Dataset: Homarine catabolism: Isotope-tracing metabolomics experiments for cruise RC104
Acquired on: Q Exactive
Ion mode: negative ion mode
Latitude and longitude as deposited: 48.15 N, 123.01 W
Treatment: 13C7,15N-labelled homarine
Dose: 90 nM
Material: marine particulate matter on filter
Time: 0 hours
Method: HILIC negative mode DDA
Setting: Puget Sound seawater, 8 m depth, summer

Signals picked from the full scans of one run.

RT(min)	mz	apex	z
9.66	241.7575	5.6e4	-
9.66	108.0554	3.9e4	-
9.66	285.7075	3.7e4	-
9.66	165.0184	3.6e4	-
9.66	138.0298	2.0e4	-
9.66	270.0656	2.0e4	-
9.66	125.8991	1.6e4	-
9.66	98.0347	1.5e4	-
9.66	190.0725	1.3e4	-
9.68	248.7406	8.5e4	-
9.68	252.7361	8.4e4	-
9.68	259.7311	6.8e4	-
9.68	257.7333	6.7e4	-
9.68	243.7548	4.5e4	-
9.68	239.7600	4.0e4	-
9.68	255.7354	2.7e4	-
9.68	256.7350	2.0e4	-
9.68	248.9730	1.4e4	-
9.68	115.0024	1.3e4	-
9.68	135.0347	1.3e4	-
9.70	121.0283	2.8e4	-
9.70	261.7288	2.2e4	-
9.70	182.8097	2.0e4	-
9.70	173.0460	2.0e4	-
9.70	185.0825	1.5e4	-
9.70	160.9483	1.2e4	-
9.72	258.7327	4.5e4	-
9.72	254.7338	3.6e4	-
9.72	262.7281	3.6e4	-
9.72	190.9421	2.4e4	-
9.72	221.1540	1.9e4	-
9.72	132.0192	1.1e4	-
9.74	61.0167	7.3e4	-
9.74	298.6869	3.8e4	-
9.74	193.8148	2.3e4	-
9.74	113.0344	2.0e4	-
9.74	212.7846	1.5e4	-
9.74	141.0659	1.5e4	-
9.74	171.1380	1.5e4	-
9.76	131.0351	7.7e4	-
9.76	186.0777	4.9e4	-
9.76	260.7302	4.3e4	-
9.76	211.7858	4.2e4	-
9.76	201.8014	4.2e4	-
9.76	180.8116	4.0e4	-
9.76	116.0242	2.2e4	-
9.76	119.0238	1.9e4	-
9.76	156.0556	1.8e4	-
9.76	161.0460	1.4e4	-
9.76	228.8770	1.4e4	-
9.76	174.0776	1.2e4	-
9.76	209.9414	1.2e4	-
9.79	208.7858	8.4e4	-
9.79	157.0510	5.4e4	-
9.79	159.0666	5.3e4	-
9.79	208.9404	3.4e4	-
9.79	215.7807	3.4e4	-
9.79	61.0363	3.0e4	-
9.79	189.0773	2.7e4	-
9.79	90.0084	2.5e4	-
9.79	210.9378	2.3e4	-
9.79	123.0187	1.8e4	-
9.79	119.0602	1.7e4	-
9.81	133.0509	4.9e4	-
9.81	214.7825	2.9e4	-
9.81	187.0967	2.0e4	-
9.81	183.0668	1.9e4	-
9.81	164.0456	1.6e4	-
9.81	132.9513	1.4e4	-
9.81	123.6921	1.3e4	-
9.83	213.7833	4.8e4	-
9.83	212.1314	3.0e4	-
9.83	153.8675	1.6e4	-
9.83	94.0285	1.6e4	-
9.83	118.9505	1.3e4	-
9.85	216.7800	2.7e4	-
9.85	226.9066	2.7e4	-
9.85	180.8125	2.6e4	-
9.85	132.0654	1.6e4	-
9.85	254.7371	1.4e4	-
9.85	203.9020	1.2e4	-
9.87	136.8763	5.8e4	-
9.87	199.8598	5.7e4	-
9.87	166.8322	2.1e4	-
9.87	205.9001	1.9e4	-
9.89	201.8577	5.2e4	-
9.89	252.7391	2.8e4	-
9.89	216.7905	2.0e4	-
9.89	180.0657	1.9e4	-
9.89	210.7835	1.8e4	-
9.91	61.1150	8.0e4	-
9.91	162.8411	3.7e4	-
9.91	208.7889	3.5e4	-
9.91	171.8306	3.5e4	-
9.91	253.0924	3.2e4	-
9.91	140.9644	2.1e4	-
9.91	289.0694	2.1e4	-
9.91	210.7865	1.8e4	-
9.91	150.9176	1.5e4	-
9.91	246.8700	1.4e4	-
9.91	61.0088	1.3e4	-
9.93	138.8744	4.7e4	-
9.93	164.8382	4.6e4	-
9.93	96.9530	2.9e4	-
9.93	156.8724	2.6e4	-
9.93	186.9238	2.1e4	-
9.93	140.8714	2.0e4	-
9.93	203.8550	1.9e4	-
9.93	216.8974	1.4e4	-
9.95	158.8457	4.2e4	-
9.95	206.7912	3.4e4	-
9.95	154.8744	2.5e4	-
9.95	61.0257	2.3e4	-
9.95	116.8923	1.8e4	-
9.98	163.8385	2.0e4	-
9.98	172.8312	1.6e4	-
9.98	244.8729	1.4e4	-
10.00	61.0204	1.6e4	-
10.00	185.9271	1.5e4	-
10.00	153.9474	1.3e4	-
10.00	155.8646	1.2e4	-
10.02	105.0445	7.0e4	-
10.02	218.7883	4.6e4	-
10.02	146.0348	2.4e4	-
10.02	189.0774	2.2e4	-
10.02	160.0506	1.8e4	-
10.02	228.8718	1.2e4	-
10.04	134.8934	8.6e4	-
10.04	131.0352	7.0e4	-
10.04	220.7859	3.0e4	-
10.04	119.0238	1.8e4	-
10.04	113.0343	1.3e4	-
10.04	152.9145	1.2e4	-
10.06	61.1149	7.1e4	-
10.06	96.9207	2.7e4	-
10.06	174.8278	1.9e4	-
10.06	76.9576	1.4e4	-
10.06	185.9487	1.3e4	-
10.07	178.8330	4.1e4	-
10.07	217.0293	1.6e4	-
10.07	268.7616	1.5e4	-
10.09	215.0319	3.5e4	-
10.09	168.8311	1.9e4	-
10.09	114.8943	1.7e4	-
10.09	270.7589	1.5e4	-
10.09	157.8619	1.4e4	-
10.12	169.8344	1.4e4	-
10.14	208.9339	3.3e4	-
10.14	173.8281	2.2e4	-
10.14	282.8023	1.5e4	-
10.14	61.0096	1.3e4	-
10.16	199.1695	1.4e4	-
10.16	123.6469	1.2e4	-
10.18	65.0132	6.3e4	-
10.18	171.8311	4.7e4	-
10.18	166.8339	4.2e4	-
10.18	164.9356	2.2e4	-
10.20	68.0129	7.5e4	-
10.20	61.0165	7.0e4	-
10.20	133.0507	5.7e4	-
10.20	96.0078	2.7e4	-
10.20	116.0242	2.5e4	-
10.20	211.2788	2.3e4	-
10.20	308.8596	2.3e4	-
10.20	71.0125	2.0e4	-
10.20	113.0343	2.0e4	-
10.20	161.0457	1.4e4	-
10.20	112.9980	1.3e4	-
10.21	208.9340	4.2e4	-
10.21	252.9412	2.2e4	-
10.21	230.8030	2.1e4	-
10.21	292.9582	1.5e4	-
10.21	61.0038	1.4e4	-
10.23	154.9929	5.2e4	-
10.23	141.0003	4.0e4	-
10.23	136.8607	2.7e4	-
10.23	210.9311	2.2e4	-
10.23	212.9474	2.1e4	-
10.23	306.8626	1.9e4	-
10.23	166.9328	1.9e4	-
10.23	120.9536	1.7e4	-
10.26	117.9997	2.0e4	-
10.27	146.9694	2.1e4	-
10.27	61.0028	1.8e4	-
10.27	132.9527	1.6e4	-
10.27	97.2155	1.4e4	-
10.27	105.9881	1.1e4	-
10.29	96.9208	5.5e4	-
10.29	312.9081	3.4e4	-
10.29	123.6913	1.3e4	-
10.32	135.8829	4.1e4	-
10.32	216.9337	2.2e4	-
10.32	222.9707	1.9e4	-
10.32	254.9382	1.7e4	-
10.32	229.8065	1.6e4	-
10.32	249.0547	1.5e4	-
10.34	122.0348	7.6e4	-
10.34	157.0509	6.6e4	-
10.34	107.0238	5.5e4	-
10.34	66.0085	3.4e4	-
